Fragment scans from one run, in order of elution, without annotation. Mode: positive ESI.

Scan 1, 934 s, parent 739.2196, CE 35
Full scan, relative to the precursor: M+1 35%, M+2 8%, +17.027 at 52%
peak_mz | RelativeIntensity
:-: | :-:
681.9189 | 1000
668.4966 | 430
721.4153 | 385
673.5162 | 371
619.2789 | 290
724.5434 | 287
407.2839 | 263
478.7412 | 262
729.9910 | 255
675.1799 | 217

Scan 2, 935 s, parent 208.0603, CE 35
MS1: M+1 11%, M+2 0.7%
peak_mz | RelativeIntensity
:-: | :-:
189.9615 | 1000
162.0626 | 234
191.0826 | 102

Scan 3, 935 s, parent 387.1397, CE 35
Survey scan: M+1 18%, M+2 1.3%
peak_mz | RelativeIntensity
:-: | :-:
208.0569 | 1000

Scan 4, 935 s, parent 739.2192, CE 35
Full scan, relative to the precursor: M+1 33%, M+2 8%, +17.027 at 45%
peak_mz | RelativeIntensity
:-: | :-:
680.8114 | 1000
208.1260 | 494
531.5357 | 401
576.4134 | 339
723.4607 | 314
592.3703 | 187
414.6799 | 139
615.7961 | 127
369.2598 | 113
681.5542 | 107

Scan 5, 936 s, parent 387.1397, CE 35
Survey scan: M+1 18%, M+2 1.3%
peak_mz | RelativeIntensity
:-: | :-:
208.0390 | 1000
209.1008 | 34

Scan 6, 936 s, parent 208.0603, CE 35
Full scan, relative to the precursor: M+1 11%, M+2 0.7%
peak_mz | RelativeIntensity
:-: | :-:
190.9953 | 1000
163.0384 | 177
162.2114 | 32

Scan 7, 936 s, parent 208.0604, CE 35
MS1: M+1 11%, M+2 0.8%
peak_mz | RelativeIntensity
:-: | :-:
189.9950 | 1000
162.0834 | 245
191.1064 | 95

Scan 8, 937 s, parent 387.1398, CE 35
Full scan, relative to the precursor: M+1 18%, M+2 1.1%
peak_mz | RelativeIntensity
:-: | :-:
208.0680 | 1000

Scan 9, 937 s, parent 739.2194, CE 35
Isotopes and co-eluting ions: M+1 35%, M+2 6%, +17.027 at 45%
peak_mz | RelativeIntensity
:-: | :-:
680.8326 | 1000
723.5579 | 406
208.0802 | 358
576.7698 | 334
531.3719 | 213
666.8898 | 171
575.7624 | 161
369.2576 | 104
720.2475 | 92
368.1061 | 74

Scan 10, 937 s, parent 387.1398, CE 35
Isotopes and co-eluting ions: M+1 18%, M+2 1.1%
peak_mz | RelativeIntensity
:-: | :-:
208.0758 | 1000
209.0396 | 36

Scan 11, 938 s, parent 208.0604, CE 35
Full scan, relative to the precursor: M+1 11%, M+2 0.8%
peak_mz | RelativeIntensity
:-: | :-:
190.9517 | 1000
163.0320 | 187

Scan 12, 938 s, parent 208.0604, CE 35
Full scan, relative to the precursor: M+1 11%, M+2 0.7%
peak_mz | RelativeIntensity
:-: | :-:
189.9450 | 1000
162.1021 | 244
191.0928 | 95

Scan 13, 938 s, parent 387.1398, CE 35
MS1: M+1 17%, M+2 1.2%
peak_mz | RelativeIntensity
:-: | :-:
208.1532 | 1000

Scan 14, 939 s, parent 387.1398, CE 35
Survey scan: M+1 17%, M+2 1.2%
peak_mz | RelativeIntensity
:-: | :-:
208.0819 | 1000

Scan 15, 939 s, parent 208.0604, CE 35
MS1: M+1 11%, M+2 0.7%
peak_mz | RelativeIntensity
:-: | :-:
190.0054 | 1000
162.0769 | 229
191.0610 | 100

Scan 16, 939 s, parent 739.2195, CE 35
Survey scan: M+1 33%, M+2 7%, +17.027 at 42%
peak_mz | RelativeIntensity
:-: | :-:
682.0392 | 1000
599.3526 | 709
702.9694 | 651
620.3618 | 631
449.3921 | 602
714.1628 | 576
531.3770 | 549
681.4217 | 489
601.1970 | 475
693.2973 | 447

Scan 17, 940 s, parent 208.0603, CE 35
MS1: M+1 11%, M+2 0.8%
peak_mz | RelativeIntensity
:-: | :-:
189.9723 | 1000
162.1009 | 239
191.0014 | 94

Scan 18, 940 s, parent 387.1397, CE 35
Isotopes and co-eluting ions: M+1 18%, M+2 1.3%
peak_mz | RelativeIntensity
:-: | :-:
207.9980 | 1000

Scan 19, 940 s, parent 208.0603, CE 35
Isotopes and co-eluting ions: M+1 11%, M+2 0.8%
peak_mz | RelativeIntensity
:-: | :-:
189.9844 | 1000
162.0791 | 260
190.9959 | 118

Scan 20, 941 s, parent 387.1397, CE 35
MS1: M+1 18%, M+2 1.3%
peak_mz | RelativeIntensity
:-: | :-:
208.0178 | 1000
209.1550 | 36

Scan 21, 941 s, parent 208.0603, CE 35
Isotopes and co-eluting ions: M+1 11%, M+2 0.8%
peak_mz | RelativeIntensity
:-: | :-:
189.9618 | 1000
162.0856 | 233
191.0183 | 98

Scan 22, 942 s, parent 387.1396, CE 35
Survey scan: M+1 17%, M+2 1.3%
peak_mz | RelativeIntensity
:-: | :-:
208.0333 | 1000

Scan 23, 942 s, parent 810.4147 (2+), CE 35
peak_mz | RelativeIntensity
:-: | :-:
736.5892 | 1000
680.0439 | 460
1164.4889 | 200
737.5643 | 168
788.1026 | 162
801.7184 | 129
681.0110 | 126
722.6381 | 119
1165.5549 | 103
665.8381 | 82

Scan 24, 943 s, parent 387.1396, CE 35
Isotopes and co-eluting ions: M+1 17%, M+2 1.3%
peak_mz | RelativeIntensity
:-: | :-:
209.0785 | 1000
208.0100 | 618
370.1330 | 109
369.1045 | 42
379.3410 | 32

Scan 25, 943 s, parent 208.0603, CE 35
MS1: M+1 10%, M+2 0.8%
peak_mz | RelativeIntensity
:-: | :-:
190.0177 | 1000
162.0697 | 230
191.0656 | 93

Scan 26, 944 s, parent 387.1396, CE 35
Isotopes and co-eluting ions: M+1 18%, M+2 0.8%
peak_mz | RelativeIntensity
:-: | :-:
208.0386 | 1000

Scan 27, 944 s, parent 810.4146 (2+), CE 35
peak_mz | RelativeIntensity
:-: | :-:
736.3237 | 1000
736.9279 | 957
680.5267 | 612
679.8068 | 563
737.5430 | 403
1164.4176 | 391
666.0682 | 265
722.5717 | 230
801.7932 | 228
1165.4690 | 220

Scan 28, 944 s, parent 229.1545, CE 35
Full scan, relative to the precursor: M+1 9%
peak_mz | RelativeIntensity
:-: | :-:
116.0308 | 1000
210.9118 | 140
86.0624 | 85
201.1105 | 67
183.1163 | 45
212.1231 | 45
70.0670 | 41

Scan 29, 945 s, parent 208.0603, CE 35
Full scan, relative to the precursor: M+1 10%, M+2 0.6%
peak_mz | RelativeIntensity
:-: | :-:
189.9804 | 1000
162.0528 | 253
190.9652 | 105

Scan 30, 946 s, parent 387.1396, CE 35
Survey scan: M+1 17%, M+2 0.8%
peak_mz | RelativeIntensity
:-: | :-:
208.0516 | 1000

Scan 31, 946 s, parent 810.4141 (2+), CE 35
peak_mz | RelativeIntensity
:-: | :-:
736.3498 | 1000
737.0984 | 886
680.0395 | 779
1164.4712 | 266
801.8484 | 260
665.9781 | 208
1165.5031 | 191
787.8399 | 185
681.0236 | 167
1065.4446 | 146

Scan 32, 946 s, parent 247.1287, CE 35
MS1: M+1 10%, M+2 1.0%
peak_mz | RelativeIntensity
:-: | :-:
229.0238 | 1000
201.1364 | 499
210.8766 | 208
212.0617 | 133
183.0273 | 90
132.1628 | 84
187.0216 | 52
230.0848 | 30

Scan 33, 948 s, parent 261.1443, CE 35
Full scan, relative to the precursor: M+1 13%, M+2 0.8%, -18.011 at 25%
peak_mz | RelativeIntensity
:-: | :-:
243.0794 | 1000

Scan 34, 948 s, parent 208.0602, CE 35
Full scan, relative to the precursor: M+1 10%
peak_mz | RelativeIntensity
:-: | :-:
190.0023 | 1000
162.0923 | 216
191.0341 | 104
166.9727 | 38
163.0687 | 35

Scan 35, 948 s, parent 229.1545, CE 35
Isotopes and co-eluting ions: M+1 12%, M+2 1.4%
peak_mz | RelativeIntensity
:-: | :-:
116.0576 | 1000
210.9610 | 96
70.0930 | 37
201.2023 | 34

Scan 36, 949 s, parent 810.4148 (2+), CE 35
peak_mz | RelativeIntensity
:-: | :-:
736.5542 | 1000
680.0674 | 502
737.6197 | 174
1164.4465 | 155
722.6147 | 136
801.9412 | 117
788.6682 | 107
1165.4783 | 104
787.8159 | 85
680.9155 | 81

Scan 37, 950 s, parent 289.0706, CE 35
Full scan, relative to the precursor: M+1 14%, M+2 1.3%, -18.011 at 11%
peak_mz | RelativeIntensity
:-: | :-:
271.0370 | 1000
261.0677 | 898
135.0605 | 706
151.0462 | 556
139.0526 | 535
162.9227 | 480
127.0593 | 297
123.0273 | 157
179.1093 | 150
259.1462 | 128

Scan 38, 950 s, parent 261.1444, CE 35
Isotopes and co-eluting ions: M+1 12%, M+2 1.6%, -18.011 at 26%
peak_mz | RelativeIntensity
:-: | :-:
243.1098 | 1000
151.0582 | 88

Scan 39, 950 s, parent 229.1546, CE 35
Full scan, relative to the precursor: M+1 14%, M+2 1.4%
peak_mz | RelativeIntensity
:-: | :-:
116.0727 | 1000
86.0757 | 87
211.0343 | 60
70.0662 | 33

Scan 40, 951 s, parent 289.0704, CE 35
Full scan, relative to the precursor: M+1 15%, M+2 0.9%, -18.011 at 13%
peak_mz | RelativeIntensity
:-: | :-:
271.0759 | 1000
261.0618 | 910
135.0569 | 754
151.0417 | 576
139.0285 | 540
162.8974 | 507
127.0657 | 303
179.0764 | 147
259.0903 | 118
262.0415 | 104

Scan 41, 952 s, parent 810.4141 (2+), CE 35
peak_mz | RelativeIntensity
:-: | :-:
736.4028 | 1000
737.0516 | 923
680.5034 | 549
679.8152 | 498
1164.4696 | 285
788.0484 | 252
722.5966 | 215
802.0507 | 191
1165.5282 | 186
666.5435 | 143

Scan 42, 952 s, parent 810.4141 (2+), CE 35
peak_mz | RelativeIntensity
:-: | :-:
736.5911 | 1000
680.0611 | 455
801.7560 | 226
737.6384 | 218
1164.4385 | 155
666.1081 | 118
1165.5175 | 117
681.0720 | 109
787.8496 | 99
802.4669 | 75

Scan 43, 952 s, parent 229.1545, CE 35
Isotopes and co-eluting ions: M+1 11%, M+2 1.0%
peak_mz | RelativeIntensity
:-: | :-:
116.0602 | 1000
86.0437 | 86
211.0482 | 59
69.9794 | 34
201.0091 | 31

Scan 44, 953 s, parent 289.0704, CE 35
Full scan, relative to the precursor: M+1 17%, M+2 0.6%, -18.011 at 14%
peak_mz | RelativeIntensity
:-: | :-:
271.0486 | 1000
261.0840 | 876
135.0139 | 769
151.0210 | 503
139.0030 | 501
162.9053 | 450
127.0488 | 319
179.0363 | 168
259.0741 | 143
123.0422 | 137

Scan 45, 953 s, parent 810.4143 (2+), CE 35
peak_mz | RelativeIntensity
:-: | :-:
737.0824 | 1000
736.3109 | 880
680.0997 | 812
1164.4329 | 304
722.5965 | 226
666.1121 | 212
1165.4795 | 185
788.5922 | 176
802.0286 | 166
787.8043 | 155

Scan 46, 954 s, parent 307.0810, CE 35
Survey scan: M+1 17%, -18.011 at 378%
peak_mz | RelativeIntensity
:-: | :-:
288.9990 | 1000
271.0771 | 246
155.0264 | 233
127.1287 | 64
280.0543 | 60
244.0527 | 58
290.0930 | 34

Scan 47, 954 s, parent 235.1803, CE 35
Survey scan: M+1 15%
peak_mz | RelativeIntensity
:-: | :-:
86.0595 | 1000
166.0742 | 892
87.0821 | 363
151.0056 | 120
221.1552 | 38

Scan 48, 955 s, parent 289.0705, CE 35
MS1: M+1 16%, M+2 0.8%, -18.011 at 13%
peak_mz | RelativeIntensity
:-: | :-:
271.0439 | 1000
261.0632 | 841
135.0356 | 729
151.0006 | 521
139.0677 | 504
162.9079 | 487
127.0700 | 267
179.1392 | 136
123.0742 | 135
259.1803 | 118

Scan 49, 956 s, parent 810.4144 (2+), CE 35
peak_mz | RelativeIntensity
:-: | :-:
736.4295 | 1000
737.0482 | 906
679.9144 | 537
680.5325 | 413
1164.4944 | 310
788.1406 | 288
801.8968 | 242
722.7039 | 239
666.0710 | 204
1165.5043 | 200

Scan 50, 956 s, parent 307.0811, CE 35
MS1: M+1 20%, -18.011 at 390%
peak_mz | RelativeIntensity
:-: | :-:
288.9598 | 1000
155.0401 | 239
271.0579 | 235
280.0729 | 105
244.0793 | 102
127.0423 | 66
265.8645 | 64
290.0727 | 49
202.0015 | 37

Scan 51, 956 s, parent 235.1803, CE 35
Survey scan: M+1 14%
peak_mz | RelativeIntensity
:-: | :-:
166.0777 | 1000
86.0801 | 890
87.1032 | 450
151.0409 | 130
221.2259 | 36

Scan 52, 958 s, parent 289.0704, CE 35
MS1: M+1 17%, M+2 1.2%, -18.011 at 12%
peak_mz | RelativeIntensity
:-: | :-:
271.0507 | 1000
261.0406 | 861
135.0538 | 683
139.0382 | 533
151.0375 | 485
162.8624 | 452
126.9976 | 265
179.0333 | 190
123.0441 | 162
259.0781 | 125

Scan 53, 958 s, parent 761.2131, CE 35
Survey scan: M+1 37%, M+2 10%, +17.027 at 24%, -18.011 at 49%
peak_mz | RelativeIntensity
:-: | :-:
742.9910 | 1000
725.0517 | 163
581.1157 | 108
562.9992 | 75
623.1595 | 34

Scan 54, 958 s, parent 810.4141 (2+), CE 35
peak_mz | RelativeIntensity
:-: | :-:
736.6562 | 1000
680.1418 | 525
802.4541 | 323
801.8141 | 279
737.4811 | 240
1165.4535 | 177
722.8774 | 167
1164.4314 | 164
666.1797 | 152
788.5802 | 127

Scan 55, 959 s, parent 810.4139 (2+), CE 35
peak_mz | RelativeIntensity
:-: | :-:
736.5892 | 1000
679.8800 | 325
680.5226 | 274
737.5541 | 214
1164.3806 | 204
801.7266 | 130
722.6297 | 121
1165.4951 | 118
788.5452 | 110
787.8003 | 93

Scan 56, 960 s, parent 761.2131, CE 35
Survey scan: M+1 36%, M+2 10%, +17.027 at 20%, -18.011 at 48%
peak_mz | RelativeIntensity
:-: | :-:
743.0054 | 1000
725.1601 | 164
581.0620 | 100
563.1685 | 69

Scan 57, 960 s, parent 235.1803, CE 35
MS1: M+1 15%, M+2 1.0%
peak_mz | RelativeIntensity
:-: | :-:
86.0729 | 1000
166.1644 | 119
87.0733 | 61

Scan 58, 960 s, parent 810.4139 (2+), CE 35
peak_mz | RelativeIntensity
:-: | :-:
736.8430 | 1000
802.0743 | 536
680.5448 | 394
679.8630 | 225
1165.5154 | 149
1164.4590 | 140
788.1948 | 134
722.6609 | 130
666.4918 | 98
1221.5469 | 68

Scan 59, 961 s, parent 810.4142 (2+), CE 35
peak_mz | RelativeIntensity
:-: | :-:
736.5614 | 1000
679.8566 | 321
680.5497 | 277
737.5022 | 237
1164.4702 | 204
722.6879 | 140
666.0598 | 136
801.7410 | 127
1165.4962 | 122
787.8299 | 117

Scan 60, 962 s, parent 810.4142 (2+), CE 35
peak_mz | RelativeIntensity
:-: | :-:
736.3098 | 1000
736.9221 | 878
680.6448 | 607
679.7850 | 528
801.7861 | 410
737.6481 | 383
1164.4817 | 334
666.1118 | 208
722.5786 | 206
1165.4972 | 203

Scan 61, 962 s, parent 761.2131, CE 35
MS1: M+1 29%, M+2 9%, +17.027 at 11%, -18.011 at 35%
peak_mz | RelativeIntensity
:-: | :-:
742.9910 | 1000
725.0323 | 140
581.1324 | 101
563.0423 | 66
623.0432 | 36

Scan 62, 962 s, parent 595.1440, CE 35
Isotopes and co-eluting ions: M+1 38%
peak_mz | RelativeIntensity
:-: | :-:
427.0027 | 1000
247.0893 | 673
409.1352 | 404
307.0913 | 345
301.1794 | 255
443.1324 | 253
289.0278 | 240
271.1969 | 85
451.0715 | 70
577.1060 | 62

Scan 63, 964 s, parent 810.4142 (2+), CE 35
peak_mz | RelativeIntensity
:-: | :-:
737.0941 | 1000
736.3364 | 991
680.5299 | 438
679.7703 | 438
801.8280 | 436
1164.3895 | 310
788.1258 | 239
1165.4991 | 214
666.0595 | 209
1065.4829 | 133

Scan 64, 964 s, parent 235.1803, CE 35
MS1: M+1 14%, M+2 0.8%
peak_mz | RelativeIntensity
:-: | :-:
86.0159 | 1000
166.0872 | 121

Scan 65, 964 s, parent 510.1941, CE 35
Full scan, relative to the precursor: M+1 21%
peak_mz | RelativeIntensity
:-: | :-:
466.0427 | 1000
363.1678 | 425
447.9660 | 283
381.1643 | 75

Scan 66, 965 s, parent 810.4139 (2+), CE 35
peak_mz | RelativeIntensity
:-: | :-:
736.5931 | 1000
679.8079 | 276
680.4194 | 254
737.4826 | 232
1164.5237 | 160
722.6146 | 141
1165.5016 | 132
801.8145 | 131
788.6097 | 107
665.8379 | 99

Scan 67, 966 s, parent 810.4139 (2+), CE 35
peak_mz | RelativeIntensity
:-: | :-:
737.1634 | 1000
736.4081 | 896
680.0682 | 734
801.7582 | 381
1164.4752 | 288
788.0598 | 227
1165.5380 | 197
722.6700 | 191
681.0499 | 160
1065.4196 | 127

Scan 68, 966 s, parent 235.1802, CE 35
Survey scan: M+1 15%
peak_mz | RelativeIntensity
:-: | :-:
86.0535 | 1000
166.0680 | 113
87.0956 | 57

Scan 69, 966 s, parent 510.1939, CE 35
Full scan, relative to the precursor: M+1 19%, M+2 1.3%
peak_mz | RelativeIntensity
:-: | :-:
466.1142 | 1000
363.1612 | 381
447.9713 | 289
380.9542 | 90

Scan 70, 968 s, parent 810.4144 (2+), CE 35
peak_mz | RelativeIntensity
:-: | :-:
736.6268 | 1000
801.9094 | 330
680.4661 | 275
679.8192 | 254
1164.5173 | 181
737.4169 | 179
666.0906 | 139
788.0543 | 113
722.4551 | 89
1165.4905 | 80

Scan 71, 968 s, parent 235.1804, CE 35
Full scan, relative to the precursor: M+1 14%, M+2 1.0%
peak_mz | RelativeIntensity
:-: | :-:
86.0827 | 1000
166.0866 | 125
87.0647 | 71

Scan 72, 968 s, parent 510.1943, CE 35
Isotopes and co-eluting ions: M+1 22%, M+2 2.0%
peak_mz | RelativeIntensity
:-: | :-:
466.0679 | 1000
363.1870 | 377
447.9600 | 287
381.2498 | 80

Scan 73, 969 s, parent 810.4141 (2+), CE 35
peak_mz | RelativeIntensity
:-: | :-:
737.1562 | 1000
736.3466 | 989
680.0619 | 759
801.7803 | 357
1164.4580 | 295
788.0104 | 221
681.0829 | 197
1165.4368 | 189
723.0771 | 154
802.5297 | 141

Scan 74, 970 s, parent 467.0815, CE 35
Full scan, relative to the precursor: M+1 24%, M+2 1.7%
peak_mz | RelativeIntensity
:-: | :-:
153.0231 | 1000
449.0456 | 522
297.0909 | 293
363.2385 | 215
237.1438 | 201
278.9856 | 150
380.9674 | 109
364.2770 | 87
261.0521 | 73
213.0116 | 65

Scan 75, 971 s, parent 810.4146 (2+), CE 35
peak_mz | RelativeIntensity
:-: | :-:
736.3784 | 1000
737.0681 | 970
680.0662 | 728
1164.4192 | 303
788.1170 | 273
722.6962 | 265
801.7495 | 250
681.0046 | 204
1165.4501 | 184
666.0434 | 179

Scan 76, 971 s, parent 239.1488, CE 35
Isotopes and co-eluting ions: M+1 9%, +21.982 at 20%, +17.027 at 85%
peak_mz | RelativeIntensity
:-: | :-:
133.0934 | 1000
89.0147 | 433
177.0635 | 208
195.1890 | 103
151.0737 | 87
221.2400 | 41
134.1515 | 35

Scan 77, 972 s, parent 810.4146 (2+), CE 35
peak_mz | RelativeIntensity
:-: | :-:
736.2753 | 1000
736.8961 | 705
680.4791 | 519
679.7968 | 470
802.0204 | 443
737.4998 | 367
1164.4636 | 344
1165.5081 | 206
722.6295 | 199
787.9662 | 197

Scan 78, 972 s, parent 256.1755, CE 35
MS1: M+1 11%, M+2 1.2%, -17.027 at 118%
peak_mz | RelativeIntensity
:-: | :-:
239.0910 | 1000

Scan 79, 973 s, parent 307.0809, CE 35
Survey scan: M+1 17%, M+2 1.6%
peak_mz | RelativeIntensity
:-: | :-:
139.0184 | 1000
151.0215 | 576
288.9818 | 349
181.0978 | 67
169.0182 | 60
279.9995 | 49
244.0527 | 44
140.0136 | 33

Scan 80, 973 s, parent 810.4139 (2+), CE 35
peak_mz | RelativeIntensity
:-: | :-:
736.3666 | 1000
737.0703 | 939
679.8475 | 510
680.5419 | 430
1164.4641 | 307
788.0714 | 247
1165.4677 | 209
801.7850 | 207
666.0108 | 207
1065.4275 | 154

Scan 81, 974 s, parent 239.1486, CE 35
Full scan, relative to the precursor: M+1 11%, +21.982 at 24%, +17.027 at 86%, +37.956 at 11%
peak_mz | RelativeIntensity
:-: | :-:
133.0262 | 1000
89.0223 | 399
177.0012 | 183
195.0402 | 98
151.0027 | 95
221.0865 | 45
134.0911 | 42

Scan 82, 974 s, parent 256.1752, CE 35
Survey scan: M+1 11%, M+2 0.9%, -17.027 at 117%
peak_mz | RelativeIntensity
:-: | :-:
239.0899 | 1000

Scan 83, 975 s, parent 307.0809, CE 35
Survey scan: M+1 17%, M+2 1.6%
peak_mz | RelativeIntensity
:-: | :-:
139.0163 | 1000
150.9922 | 646
289.0306 | 347
181.0266 | 69
169.0462 | 63
140.0996 | 30

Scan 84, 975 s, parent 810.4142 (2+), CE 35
peak_mz | RelativeIntensity
:-: | :-:
737.0659 | 1000
736.3282 | 893
680.5046 | 456
679.7843 | 421
1164.4957 | 289
788.0893 | 271
722.5721 | 225
802.0606 | 166
1165.5137 | 156
1065.4882 | 135

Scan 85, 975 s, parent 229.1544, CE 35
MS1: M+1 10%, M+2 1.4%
peak_mz | RelativeIntensity
:-: | :-:
116.0300 | 1000
86.0656 | 64
117.0917 | 48
211.1637 | 44
70.0571 | 35

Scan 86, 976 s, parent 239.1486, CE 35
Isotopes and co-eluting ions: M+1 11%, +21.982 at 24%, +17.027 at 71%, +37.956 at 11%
peak_mz | RelativeIntensity
:-: | :-:
133.0624 | 1000
89.0501 | 397
177.0181 | 200
195.1154 | 114
221.0873 | 92
151.1284 | 86

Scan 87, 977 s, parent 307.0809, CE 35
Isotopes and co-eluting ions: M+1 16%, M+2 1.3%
peak_mz | RelativeIntensity
:-: | :-:
139.0426 | 1000
151.0035 | 623
289.0307 | 338
181.0268 | 62
169.1174 | 57
140.0495 | 38

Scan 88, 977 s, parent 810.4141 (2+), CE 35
peak_mz | RelativeIntensity
:-: | :-:
736.5995 | 1000
680.0538 | 551
1164.4751 | 225
737.5912 | 223
788.0837 | 182
801.9335 | 170
666.1011 | 152
1165.5322 | 132
681.1025 | 128
723.0931 | 101

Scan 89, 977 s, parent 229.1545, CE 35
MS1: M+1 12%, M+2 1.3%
peak_mz | RelativeIntensity
:-: | :-:
116.0335 | 1000
86.0542 | 55
117.0817 | 48
70.0705 | 35
211.1105 | 32

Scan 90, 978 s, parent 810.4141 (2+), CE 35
peak_mz | RelativeIntensity
:-: | :-:
736.6933 | 1000
680.5412 | 477
802.5242 | 409
737.4748 | 308
801.8159 | 227
1165.5134 | 217
679.8535 | 185
788.6038 | 182
722.7942 | 146
1164.4109 | 138

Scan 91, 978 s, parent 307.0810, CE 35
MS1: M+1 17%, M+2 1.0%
peak_mz | RelativeIntensity
:-: | :-:
139.0533 | 1000
151.0379 | 598
289.0245 | 330
181.0370 | 60
169.1347 | 57
140.0681 | 37

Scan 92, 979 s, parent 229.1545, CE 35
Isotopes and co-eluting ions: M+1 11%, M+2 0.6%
peak_mz | RelativeIntensity
:-: | :-:
116.0361 | 1000
86.0841 | 57
117.1115 | 48
211.1061 | 42
70.0768 | 30

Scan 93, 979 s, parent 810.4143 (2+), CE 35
peak_mz | RelativeIntensity
:-: | :-:
736.6166 | 1000
680.4933 | 267
679.8409 | 266
1164.4351 | 199
737.4869 | 187
801.7562 | 153
666.0612 | 141
1165.4214 | 118
722.6124 | 104
787.9443 | 103

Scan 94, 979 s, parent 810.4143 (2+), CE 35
peak_mz | RelativeIntensity
:-: | :-:
736.6620 | 1000
680.4641 | 481
802.4741 | 363
801.8068 | 312
737.4665 | 235
679.8218 | 219
1165.4639 | 183
1164.4429 | 171
666.1443 | 168
788.2087 | 161

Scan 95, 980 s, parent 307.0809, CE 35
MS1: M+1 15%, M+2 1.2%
peak_mz | RelativeIntensity
:-: | :-:
138.9993 | 1000
151.0796 | 554
289.0416 | 332
169.0224 | 64
181.0378 | 60
140.1495 | 46

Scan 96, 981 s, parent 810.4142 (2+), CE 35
peak_mz | RelativeIntensity
:-: | :-:
736.6031 | 1000
680.0517 | 474
1164.5107 | 212
737.5471 | 171
788.0701 | 156
722.6195 | 143
666.1301 | 135
801.7744 | 135
681.0325 | 109
1165.5461 | 102

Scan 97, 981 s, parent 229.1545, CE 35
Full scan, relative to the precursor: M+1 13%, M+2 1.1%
peak_mz | RelativeIntensity
:-: | :-:
116.0337 | 1000
86.1035 | 58
211.1822 | 51
117.0472 | 51
70.0601 | 36

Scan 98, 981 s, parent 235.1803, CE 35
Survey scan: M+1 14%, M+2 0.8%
peak_mz | RelativeIntensity
:-: | :-:
86.0565 | 1000
166.1000 | 980
87.0800 | 428
151.1199 | 128
221.2091 | 38

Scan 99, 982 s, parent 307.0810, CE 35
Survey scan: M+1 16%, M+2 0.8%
peak_mz | RelativeIntensity
:-: | :-:
139.0498 | 1000
151.0033 | 577
289.0587 | 283
180.9812 | 69
169.0313 | 59
244.0175 | 33
280.1134 | 32

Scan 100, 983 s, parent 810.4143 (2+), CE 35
peak_mz | RelativeIntensity
:-: | :-:
736.5672 | 1000
680.5036 | 319
679.8278 | 312
737.4966 | 219
1164.4714 | 193
788.0868 | 168
801.7276 | 151
722.6146 | 142
666.0297 | 140
1165.4792 | 132

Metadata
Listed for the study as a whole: Jatropha curcas, blank sample
Acquired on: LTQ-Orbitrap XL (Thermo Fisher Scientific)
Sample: organism: Jatropha curcas; dev stage: stage 1 (female flower-buds); tissue: fruit
Data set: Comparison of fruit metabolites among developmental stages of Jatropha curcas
